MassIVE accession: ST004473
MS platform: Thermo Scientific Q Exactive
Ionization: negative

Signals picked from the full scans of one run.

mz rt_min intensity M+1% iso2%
94.981 1.09 5.4e6 - -
98.949 1.10 3.3e7 - -
141.017 1.10 2.5e7 4 1
96.970 1.10 1.3e7 - -
100.946 1.10 1.0e7 - -
217.003 1.10 3.7e6 - -
134.895 1.10 3.4e6 - -
172.958 1.10 3.2e6 - -
178.973 1.10 2.1e6 - -
119.035 1.10 1.5e7 5 -
105.038 1.10 2.9e6 - -
160.842 1.11 5.9e6 - -
162.839 1.11 5.9e6 2 32
75.009 1.11 3.4e6 3 8
135.045 1.11 2.3e6 8 -
197.808 1.11 1.8e6 - -
94.981 1.43 3.8e6 - -
265.148 1.94 3.8e6 - -
473.283 1.94 3.6e6 - -
311.169 1.98 8.9e6 19 5
325.185 1.98 8.6e6 20 4
339.200 1.98 4.5e6 21 -
297.153 1.98 3.3e6 17 1
252.968 1.99 3.4e6 17 -
251.969 2.00 4.7e6 - -
224.919 2.04 2.4e6 7 -
279.615 2.11 2.7e6 32 -
355.286 2.13 2.1e6 - -
248.080 2.14 9.7e6 28 -
165.056 2.15 2.0e6 10 -
241.072 2.15 1.9e6 21 -
430.333 2.19 4.7e6 28 5
313.239 2.21 6.6e6 19 -
423.385 2.22 1.9e6 30 -
365.343 2.22 9.8e6 - -
402.301 2.22 2.1e6 28 -
769.503 2.23 1.2e7 46 16
396.348 2.23 6.6e6 25 4
655.474 2.23 4.0e6 53 26
339.327 2.23 2.8e6 27 -
